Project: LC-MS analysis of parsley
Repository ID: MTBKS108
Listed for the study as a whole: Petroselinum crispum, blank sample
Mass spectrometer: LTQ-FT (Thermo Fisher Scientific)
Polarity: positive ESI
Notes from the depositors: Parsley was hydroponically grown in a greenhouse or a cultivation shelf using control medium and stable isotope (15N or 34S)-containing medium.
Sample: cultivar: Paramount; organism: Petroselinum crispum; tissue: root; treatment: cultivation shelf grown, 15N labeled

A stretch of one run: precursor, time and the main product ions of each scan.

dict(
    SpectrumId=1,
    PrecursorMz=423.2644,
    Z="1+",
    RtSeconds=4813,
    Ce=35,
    mzs=[261.2798, 327.3336, 387.3227, 388.3221, 405.2799, 406.2938],
    intensities=[6, 5, 100, 59, 98, 43]
)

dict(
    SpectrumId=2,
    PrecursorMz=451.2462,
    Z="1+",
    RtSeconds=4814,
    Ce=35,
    mzs=[273.2488, 291.2936, 301.2496, 319.3331, 423.3489, 433.3056],
    intensities=[81, 6, 40, 35, 100, 30]
)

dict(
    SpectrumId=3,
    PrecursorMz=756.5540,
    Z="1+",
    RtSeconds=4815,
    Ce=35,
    mzs=[361.3848, 404.9912, 406.3897, 409.2726, 462.2980, 468.4903, 473.3318, 514.1818, 519.3253, 562.2552, 563.3649, 569.4976, 579.4564, 608.7190, 626.6034, 663.7873, 678.4429, 710.2026, 723.5793, 724.2538, 737.3763, 745.7513],
    intensities=[67, 38, 63, 36, 41, 31, 31, 51, 37, 41, 73, 36, 34, 31, 73, 54, 43, 100, 51, 36, 33, 42]
)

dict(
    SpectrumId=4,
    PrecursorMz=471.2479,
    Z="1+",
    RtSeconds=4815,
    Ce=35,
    mzs=[176.9109, 217.9958, 259.2700, 267.0279, 269.0734, 426.4124, 430.1856, 435.2382, 447.3787, 447.9848, 453.1906, 453.9190],
    intensities=[6, 32, 5, 4, 7, 5, 58, 4, 8, 7, 100, 5]
)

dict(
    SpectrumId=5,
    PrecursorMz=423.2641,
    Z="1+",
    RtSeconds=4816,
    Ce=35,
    mzs=[261.2787, 327.2631, 387.2895, 388.4096, 405.2819, 406.2744],
    intensities=[5, 7, 100, 51, 85, 37]
)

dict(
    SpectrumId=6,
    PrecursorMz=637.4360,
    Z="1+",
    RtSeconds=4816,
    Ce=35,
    mzs=[411.4594, 587.3892, 604.6141, 619.4662],
    intensities=[5, 26, 5, 100]
)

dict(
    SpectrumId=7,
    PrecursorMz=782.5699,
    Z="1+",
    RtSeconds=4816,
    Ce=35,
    mzs=[318.9985, 323.2089, 463.2574, 485.2750, 500.7643, 502.5361, 503.2401, 517.5287, 529.4449, 653.4496, 664.2305, 719.9856, 733.7265, 737.0280, 739.8965, 741.3381, 742.2431, 747.5358, 748.7310, 758.2278, 765.4053, 766.3443],
    intensities=[43, 31, 62, 57, 43, 79, 50, 43, 54, 47, 54, 58, 28, 50, 28, 57, 46, 51, 35, 31, 100, 92]
)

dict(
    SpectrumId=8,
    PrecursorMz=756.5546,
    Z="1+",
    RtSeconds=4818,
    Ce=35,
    mzs=[237.2207, 259.7678, 396.7589, 411.3787, 457.1796, 496.5656, 500.4247, 579.8963, 583.2266, 592.1874, 604.1520, 644.8182, 658.1301, 689.8311, 715.0269, 720.0643, 738.4706, 739.1793],
    intensities=[8, 15, 9, 7, 11, 28, 23, 24, 6, 19, 14, 24, 8, 16, 12, 45, 100, 16]
)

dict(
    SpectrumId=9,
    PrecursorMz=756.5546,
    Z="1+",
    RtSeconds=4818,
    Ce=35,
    mzs=[412.2564, 420.4448, 489.1888, 496.1997, 497.5502, 519.0292, 552.0858, 569.4031, 576.8070, 581.6675, 619.0768, 638.3376, 675.1532, 677.1035, 682.1348, 693.4855, 699.3359, 702.1746, 713.2554, 729.3615, 735.8584, 739.3882],
    intensities=[23, 23, 23, 37, 23, 35, 33, 26, 41, 38, 28, 23, 22, 41, 43, 54, 44, 39, 50, 39, 27, 100]
)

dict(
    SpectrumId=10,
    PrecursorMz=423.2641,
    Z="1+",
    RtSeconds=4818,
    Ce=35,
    mzs=[261.1918, 327.3005, 387.3290, 388.3467, 405.2693, 406.3693],
    intensities=[6, 5, 100, 43, 85, 34]
)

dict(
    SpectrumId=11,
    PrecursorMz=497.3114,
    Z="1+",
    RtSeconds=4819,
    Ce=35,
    mzs=[237.2204, 319.3023, 335.3314, 341.3479, 351.4312, 365.1945, 369.3102, 443.3210, 451.4228, 461.4280, 469.3744, 479.3200],
    intensities=[5, 11, 32, 4, 8, 8, 7, 7, 5, 9, 12, 100]
)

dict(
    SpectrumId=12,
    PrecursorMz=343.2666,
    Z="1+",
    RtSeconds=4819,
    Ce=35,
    mzs=[307.3505, 325.2643],
    intensities=[7, 100]
)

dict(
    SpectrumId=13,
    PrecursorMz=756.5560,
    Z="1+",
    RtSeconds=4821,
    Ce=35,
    mzs=[310.8457, 460.4166, 497.5436, 500.4230, 501.3970, 539.1320, 574.6563, 603.7316, 609.3796, 626.1927, 658.9421, 660.0477, 711.1964, 713.8353, 714.8154, 726.4365, 729.4932, 734.6407, 738.7597, 739.5489, 740.8798, 743.2899],
    intensities=[13, 17, 26, 17, 16, 15, 31, 13, 20, 16, 17, 15, 85, 22, 20, 15, 11, 20, 13, 100, 19, 21]
)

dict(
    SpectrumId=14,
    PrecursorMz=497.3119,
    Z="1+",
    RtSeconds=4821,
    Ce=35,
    mzs=[237.2213, 261.1638, 303.3431, 315.2457, 319.2728, 333.3946, 335.3624, 365.3389, 369.4182, 377.4100, 419.3700, 443.3830, 461.3444, 465.3440, 469.3700, 478.6736, 479.3737],
    intensities=[7, 8, 6, 4, 6, 4, 30, 6, 8, 4, 5, 14, 10, 5, 14, 9, 100]
)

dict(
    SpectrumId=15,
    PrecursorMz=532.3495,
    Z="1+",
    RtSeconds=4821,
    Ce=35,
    mzs=[217.8503, 220.8582, 261.1833, 285.3428, 289.0543, 293.2620, 295.0122, 315.1459, 352.1729, 353.1959, 458.0145, 459.5593, 472.5759, 484.3314, 486.2416, 487.9894, 492.9750, 495.9924, 514.2255, 515.2960, 522.8930],
    intensities=[18, 21, 18, 15, 18, 13, 13, 20, 13, 16, 13, 11, 16, 22, 13, 16, 28, 15, 54, 73, 100]
)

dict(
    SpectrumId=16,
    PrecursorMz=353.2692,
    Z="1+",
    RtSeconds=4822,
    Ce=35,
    mzs=[121.0560, 159.0951, 163.1009, 187.1810, 243.2440, 261.2805, 279.2625, 317.3369, 335.3073],
    intensities=[4, 4, 5, 5, 30, 100, 11, 9, 44]
)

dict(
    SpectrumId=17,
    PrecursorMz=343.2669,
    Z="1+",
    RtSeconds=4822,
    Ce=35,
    mzs=[307.3659, 325.2759],
    intensities=[6, 100]
)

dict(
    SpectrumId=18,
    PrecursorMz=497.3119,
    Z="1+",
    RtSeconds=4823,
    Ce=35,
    mzs=[237.0098, 261.2746, 303.2713, 319.2600, 335.2637, 351.3512, 369.3421, 443.4290, 461.3482, 469.3437, 479.4362],
    intensities=[5, 7, 4, 6, 34, 5, 6, 15, 11, 17, 100]
)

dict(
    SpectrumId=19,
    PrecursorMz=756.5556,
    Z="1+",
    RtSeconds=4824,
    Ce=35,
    mzs=[255.2189, 463.4075, 473.0140, 478.2791, 486.1490, 495.6720, 497.0706, 500.7924, 512.3538, 521.5065, 571.4796, 609.5486, 614.6900, 666.6352, 683.1981, 699.4095, 703.3698, 707.6051, 710.2833, 733.0367, 734.4457, 739.6266],
    intensities=[26, 46, 29, 75, 38, 33, 69, 46, 32, 32, 33, 100, 32, 80, 38, 26, 41, 32, 24, 29, 29, 63]
)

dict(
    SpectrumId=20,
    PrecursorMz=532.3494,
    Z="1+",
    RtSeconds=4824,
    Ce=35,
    mzs=[261.2580, 321.3739, 333.4020, 335.3030, 336.0187, 338.0800, 354.7336, 362.0314, 372.9234, 378.1914, 391.2383, 402.1690, 434.6616, 444.3367, 454.1132, 459.9498, 478.2295, 479.3188, 496.4932, 501.4335, 514.4684, 515.5041],
    intensities=[38, 37, 34, 23, 38, 34, 49, 47, 35, 28, 32, 38, 38, 66, 35, 72, 40, 25, 32, 53, 100, 47]
)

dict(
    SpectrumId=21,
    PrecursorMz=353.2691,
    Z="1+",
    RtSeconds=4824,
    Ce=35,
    mzs=[173.0948, 177.1359, 243.1712, 261.2887, 279.2944, 311.6771, 317.3688, 335.2782],
    intensities=[5, 6, 31, 100, 9, 5, 7, 44]
)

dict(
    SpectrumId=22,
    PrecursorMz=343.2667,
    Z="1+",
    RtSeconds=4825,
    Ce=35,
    mzs=[307.3278, 325.3715],
    intensities=[6, 100]
)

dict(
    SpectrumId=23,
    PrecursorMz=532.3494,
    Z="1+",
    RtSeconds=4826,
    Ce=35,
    mzs=[268.9324, 336.3115, 338.9797, 342.8004, 352.9550, 355.3782, 369.2792, 402.4552, 418.2040, 422.8203, 460.4196, 470.3287, 487.1039, 496.1915, 497.4142, 500.5341, 501.3243, 513.8428, 514.5832, 518.2303, 522.5701, 523.4669],
    intensities=[21, 20, 14, 23, 21, 21, 22, 100, 15, 65, 29, 20, 46, 39, 83, 16, 20, 85, 86, 18, 18, 56]
)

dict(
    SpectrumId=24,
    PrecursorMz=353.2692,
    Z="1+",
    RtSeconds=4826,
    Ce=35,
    mzs=[163.1174, 243.2463, 261.2762, 279.2451, 311.2498, 317.3947, 335.2938],
    intensities=[6, 27, 100, 11, 4, 4, 42]
)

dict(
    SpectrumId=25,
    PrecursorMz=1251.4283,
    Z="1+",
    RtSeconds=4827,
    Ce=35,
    mzs=[384.2565, 812.9061, 820.1015, 1049.6907],
    intensities=[100, 82, 83, 83]
)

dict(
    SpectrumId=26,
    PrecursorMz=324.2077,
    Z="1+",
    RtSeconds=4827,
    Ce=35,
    mzs=[268.1338],
    intensities=[100]
)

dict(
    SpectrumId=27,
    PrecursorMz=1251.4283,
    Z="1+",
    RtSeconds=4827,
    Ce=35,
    mzs=[855.5977, 949.4133, 975.0876, 1133.6821, 1206.3036],
    intensities=[100, 53, 48, 53, 70]
)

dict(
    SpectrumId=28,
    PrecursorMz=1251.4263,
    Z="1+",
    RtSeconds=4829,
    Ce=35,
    mzs=[841.4782, 860.4447, 1070.3933, 1076.0527, 1087.4875, 1112.8234, 1207.8958, 1215.3939],
    intensities=[87, 80, 61, 55, 74, 100, 78, 100]
)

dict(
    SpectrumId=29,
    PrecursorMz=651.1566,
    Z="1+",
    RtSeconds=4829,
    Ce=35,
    mzs=[271.0558, 519.1685, 565.1188, 633.5954],
    intensities=[100, 74, 5, 5]
)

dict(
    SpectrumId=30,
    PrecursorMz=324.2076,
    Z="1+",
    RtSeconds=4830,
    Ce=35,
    mzs=[268.1304],
    intensities=[100]
)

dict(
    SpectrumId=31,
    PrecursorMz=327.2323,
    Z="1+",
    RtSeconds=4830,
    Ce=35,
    mzs=[137.0023, 175.0500, 177.0699, 178.0604, 189.0650, 190.1175, 191.1156, 192.1112, 203.0884, 204.1724, 215.1113, 217.1242, 218.0838, 229.2059, 243.1717, 244.2330, 257.2466, 258.2491, 271.2061, 272.2053, 309.2416, 310.2811],
    intensities=[15, 11, 14, 10, 23, 17, 19, 12, 22, 19, 20, 13, 12, 13, 23, 19, 17, 10, 25, 26, 100, 96]
)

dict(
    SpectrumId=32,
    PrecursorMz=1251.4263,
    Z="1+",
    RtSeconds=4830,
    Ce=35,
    mzs=[947.2340, 1027.2682, 1062.6509, 1122.6537, 1132.1646, 1197.2860, 1233.7544],
    intensities=[27, 38, 49, 75, 59, 49, 100]
)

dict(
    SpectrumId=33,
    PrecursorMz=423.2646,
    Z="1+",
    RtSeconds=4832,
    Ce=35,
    mzs=[261.1616, 327.3567, 386.4736, 387.4232, 405.2032],
    intensities=[5, 6, 8, 100, 84]
)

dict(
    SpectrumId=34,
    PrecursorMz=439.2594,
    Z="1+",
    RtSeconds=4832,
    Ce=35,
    mzs=[144.9685, 163.0721, 188.9339, 211.0341, 241.1898, 277.2514, 309.3264, 375.2409, 389.3842, 393.3435, 403.3827, 406.1764, 407.3562, 420.5031, 421.2878],
    intensities=[14, 24, 6, 5, 33, 7, 8, 4, 6, 100, 11, 4, 85, 20, 70]
)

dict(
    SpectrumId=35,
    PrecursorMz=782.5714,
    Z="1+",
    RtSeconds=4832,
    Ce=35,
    mzs=[254.2271, 256.1076, 283.2766, 377.0194, 422.2071, 443.2217, 463.0363, 484.5165, 502.6133, 518.5081, 520.5951, 540.7496, 546.2996, 614.9800, 660.2930, 661.9977, 687.8076, 706.6257, 733.0593, 736.0085, 764.3038],
    intensities=[50, 23, 15, 35, 30, 25, 23, 32, 37, 23, 13, 35, 42, 20, 25, 36, 100, 30, 27, 65, 96]
)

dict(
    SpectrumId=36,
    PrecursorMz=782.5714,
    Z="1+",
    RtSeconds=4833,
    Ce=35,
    mzs=[227.0035, 353.2731, 480.5311, 519.4641, 553.2523, 558.3914, 571.8386, 608.5024, 667.7708, 672.4905, 684.5203, 722.6365, 723.8762, 747.4146, 751.2953, 752.2014, 763.3922, 765.1636, 766.1224],
    intensities=[17, 17, 42, 41, 20, 28, 30, 22, 68, 68, 32, 30, 26, 22, 34, 72, 73, 100, 22]
)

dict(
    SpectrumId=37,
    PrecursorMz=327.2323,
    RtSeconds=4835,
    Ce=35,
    mzs=[128.8826, 137.0001, 151.0626, 175.0591, 177.1482, 189.0874, 191.1755, 203.0838, 205.1401, 213.1148, 215.1199, 217.2008, 227.0731, 229.1618, 230.9795, 243.1011, 245.1831, 249.2054, 257.1269, 271.2449, 285.2458, 309.2151],
    intensities=[7, 11, 6, 10, 14, 30, 22, 32, 8, 7, 14, 17, 7, 10, 12, 23, 8, 10, 17, 33, 10, 100]
)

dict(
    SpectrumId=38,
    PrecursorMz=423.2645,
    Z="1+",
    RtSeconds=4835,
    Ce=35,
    mzs=[261.2477, 327.2254, 387.3624, 405.2041],
    intensities=[5, 7, 100, 83]
)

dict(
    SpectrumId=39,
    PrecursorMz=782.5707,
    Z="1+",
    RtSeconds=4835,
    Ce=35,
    mzs=[328.1595, 357.2739, 431.1129, 432.3544, 445.4933, 478.0917, 486.2368, 502.8234, 510.3954, 539.5586, 561.8159, 586.2170, 590.2751, 652.7325, 662.6865, 666.6561, 708.1793, 715.4529, 734.9889, 743.8689, 746.8458, 764.4987],
    intensities=[17, 21, 49, 25, 35, 25, 32, 51, 18, 27, 20, 17, 44, 45, 17, 36, 59, 27, 17, 21, 14, 100]
)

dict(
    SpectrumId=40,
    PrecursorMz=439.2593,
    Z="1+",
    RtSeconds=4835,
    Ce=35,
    mzs=[145.0532, 162.9442, 211.0922, 241.1420, 277.2946, 309.3552, 389.2353, 393.3460, 403.3208, 407.3086, 420.3651, 421.2668],
    intensities=[8, 14, 6, 22, 5, 4, 5, 62, 6, 100, 11, 45]
)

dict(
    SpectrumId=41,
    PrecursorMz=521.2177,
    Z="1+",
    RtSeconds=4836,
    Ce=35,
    mzs=[184.9801, 326.1750, 327.3348, 475.3572, 502.7559, 503.5537],
    intensities=[100, 4, 12, 5, 19, 86]
)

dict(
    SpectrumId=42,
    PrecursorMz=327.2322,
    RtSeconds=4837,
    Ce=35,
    mzs=[137.0084, 175.1079, 177.0233, 189.1321, 191.1152, 203.1761, 205.1665, 211.1042, 213.1412, 215.1618, 217.0541, 227.0537, 229.0993, 231.1573, 243.1967, 245.0630, 249.2380, 257.2023, 271.1632, 281.2745, 285.2575, 309.2083],
    intensities=[7, 7, 12, 22, 15, 21, 5, 5, 6, 12, 15, 6, 9, 8, 11, 6, 7, 10, 18, 6, 7, 100]
)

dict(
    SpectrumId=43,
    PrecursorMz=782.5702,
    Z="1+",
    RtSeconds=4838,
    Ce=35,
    mzs=[270.8665, 500.4926, 502.3831, 520.5866, 575.7459, 578.1662, 661.3809, 668.7232, 670.5954, 722.8986, 736.3819, 744.3625, 745.5513, 764.1955, 775.6124],
    intensities=[10, 30, 15, 14, 15, 9, 23, 28, 22, 14, 13, 14, 17, 100, 13]
)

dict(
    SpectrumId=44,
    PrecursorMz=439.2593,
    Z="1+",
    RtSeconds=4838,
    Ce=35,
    mzs=[145.0636, 162.9951, 241.1502, 309.3303, 389.3374, 393.3407, 403.2982, 407.3140, 420.4543, 421.3163],
    intensities=[5, 8, 14, 9, 9, 39, 5, 100, 9, 33]
)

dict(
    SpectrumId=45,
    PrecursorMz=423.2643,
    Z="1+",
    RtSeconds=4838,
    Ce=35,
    mzs=[261.1799, 386.3820, 387.3169, 405.2139],
    intensities=[6, 6, 100, 91]
)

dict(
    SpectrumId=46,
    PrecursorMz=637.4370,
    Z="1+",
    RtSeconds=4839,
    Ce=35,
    mzs=[411.3451, 587.5137, 605.3481, 619.4160],
    intensities=[14, 34, 14, 100]
)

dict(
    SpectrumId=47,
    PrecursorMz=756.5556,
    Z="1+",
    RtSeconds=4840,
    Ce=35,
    mzs=[221.9907, 437.0630, 471.3356, 500.4149, 555.5289, 569.5725, 573.6093, 593.6116, 625.5590, 627.2347, 628.1900, 640.4183, 643.2436, 644.4274, 672.0992, 692.0865, 693.3793, 695.3948, 696.5065, 698.8749, 738.6260, 746.9594],
    intensities=[30, 30, 32, 100, 32, 40, 68, 32, 34, 73, 42, 71, 59, 61, 30, 62, 74, 37, 37, 49, 79, 72]
)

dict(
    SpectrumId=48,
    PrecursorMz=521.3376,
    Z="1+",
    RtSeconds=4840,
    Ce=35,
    mzs=[184.9638, 503.4059],
    intensities=[100, 64]
)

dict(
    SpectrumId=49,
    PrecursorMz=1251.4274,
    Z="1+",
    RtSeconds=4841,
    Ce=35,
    mzs=[915.1472, 1023.1819, 1106.6876],
    intensities=[34, 100, 60]
)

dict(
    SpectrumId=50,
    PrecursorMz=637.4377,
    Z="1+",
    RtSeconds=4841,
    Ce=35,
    mzs=[411.3800, 587.5041, 605.3588, 619.4514],
    intensities=[10, 29, 13, 100]
)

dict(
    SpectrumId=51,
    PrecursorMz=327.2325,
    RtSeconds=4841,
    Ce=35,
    mzs=[129.0437, 136.9860, 142.9539, 174.9591, 177.0480, 189.0215, 191.0656, 203.1768, 213.0852, 215.1144, 217.0529, 227.1425, 229.1198, 243.1234, 249.1407, 271.1556, 281.2170, 309.1833],
    intensities=[4, 5, 5, 4, 4, 9, 7, 9, 7, 4, 6, 6, 4, 8, 8, 10, 5, 100]
)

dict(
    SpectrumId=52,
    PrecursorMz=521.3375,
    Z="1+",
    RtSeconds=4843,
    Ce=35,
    mzs=[184.9569, 503.4758],
    intensities=[100, 66]
)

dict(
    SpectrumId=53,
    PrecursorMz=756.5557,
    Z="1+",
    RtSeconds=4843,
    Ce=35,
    mzs=[300.2608, 306.1055, 496.4144, 500.5035, 542.4490, 543.2949, 585.0865, 608.2836, 614.9385, 626.5194, 628.2834, 658.6659, 693.1251, 697.2935, 702.1826, 710.5297, 718.6020, 720.3434, 721.1122, 735.0143, 737.4155, 738.2437],
    intensities=[20, 16, 17, 68, 27, 16, 23, 64, 25, 31, 17, 16, 58, 16, 20, 30, 23, 17, 31, 29, 57, 100]
)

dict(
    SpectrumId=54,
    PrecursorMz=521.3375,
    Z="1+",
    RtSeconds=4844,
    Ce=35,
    mzs=[184.9652, 186.0822, 503.4851, 504.5439],
    intensities=[100, 17, 32, 45]
)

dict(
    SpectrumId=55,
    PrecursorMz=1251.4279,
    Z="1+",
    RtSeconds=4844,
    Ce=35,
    mzs=[785.5770, 975.1038, 1048.8601, 1219.7927, 1223.9474],
    intensities=[65, 60, 70, 100, 95]
)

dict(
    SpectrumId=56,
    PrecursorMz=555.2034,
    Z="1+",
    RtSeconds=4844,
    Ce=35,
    mzs=[210.9387, 323.2175, 345.1730, 360.3220, 361.2316, 376.3296, 387.0967, 403.2356, 405.2758, 406.2919, 407.3480, 424.2266, 425.2651, 429.2845, 449.2914, 491.1122, 495.3018, 509.2874, 513.2900, 527.3383, 536.3349, 537.4108],
    intensities=[10, 12, 74, 8, 55, 11, 100, 89, 18, 55, 23, 7, 6, 11, 8, 7, 33, 16, 26, 9, 26, 55]
)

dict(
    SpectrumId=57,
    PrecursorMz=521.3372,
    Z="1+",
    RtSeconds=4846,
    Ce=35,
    mzs=[184.9755, 503.4142],
    intensities=[100, 67]
)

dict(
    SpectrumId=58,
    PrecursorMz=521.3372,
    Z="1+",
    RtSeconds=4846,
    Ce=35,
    mzs=[184.9547, 186.0075, 503.4672, 504.4401],
    intensities=[100, 10, 44, 29]
)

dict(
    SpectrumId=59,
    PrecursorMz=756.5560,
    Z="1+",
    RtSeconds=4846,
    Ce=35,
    mzs=[261.9615, 303.1704, 455.5224, 478.4079, 492.6708, 496.4978, 500.5134, 577.0028, 583.9680, 615.6393, 631.4434, 645.0984, 645.7178, 683.4376, 693.5699, 710.1281, 714.1814, 715.6994, 720.4410, 724.7624, 732.8690, 738.3901],
    intensities=[16, 16, 12, 22, 21, 16, 35, 27, 17, 20, 14, 22, 48, 23, 30, 17, 16, 21, 17, 21, 26, 100]
)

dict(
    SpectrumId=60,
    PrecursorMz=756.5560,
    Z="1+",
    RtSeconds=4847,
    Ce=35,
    mzs=[315.3159, 363.2892, 381.4471, 402.8209, 423.1169, 478.5229, 496.5110, 500.4760, 514.5677, 528.3832, 582.6998, 615.7339, 617.4091, 654.3466, 657.6698, 681.6251, 691.5702, 693.3083, 702.6401, 725.7530, 738.9623, 740.2886],
    intensities=[20, 26, 32, 23, 36, 47, 45, 100, 28, 28, 45, 24, 20, 29, 60, 49, 22, 30, 20, 56, 86, 26]
)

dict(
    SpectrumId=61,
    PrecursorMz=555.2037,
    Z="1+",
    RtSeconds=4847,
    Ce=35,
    mzs=[210.9570, 281.2302, 315.0881, 344.0900, 345.1974, 361.2175, 367.1535, 376.2952, 377.1789, 385.2601, 387.1863, 403.1161, 406.3461, 407.3130, 429.2610, 467.1591, 491.4377, 495.3022, 509.3199, 513.4094, 536.3674, 537.3700],
    intensities=[10, 9, 6, 5, 84, 57, 5, 11, 6, 7, 94, 100, 32, 16, 11, 5, 6, 29, 19, 22, 18, 42]
)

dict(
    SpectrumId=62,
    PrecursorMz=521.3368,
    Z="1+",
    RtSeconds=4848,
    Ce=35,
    mzs=[184.9860, 186.0845, 503.4529, 504.4743],
    intensities=[100, 5, 59, 16]
)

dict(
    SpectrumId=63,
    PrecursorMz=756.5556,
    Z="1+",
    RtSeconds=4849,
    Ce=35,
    mzs=[287.2505, 363.4039, 373.2903, 497.2634, 500.5962, 501.5201, 515.4761, 527.5361, 546.3915, 595.0950, 609.5153, 659.1335, 683.3953, 692.2568, 694.2949, 700.7949, 704.6087, 707.8392, 713.5410, 721.2979, 734.3509, 739.4944],
    intensities=[28, 31, 22, 41, 100, 54, 16, 21, 14, 22, 15, 22, 18, 66, 18, 22, 23, 38, 19, 18, 25, 94]
)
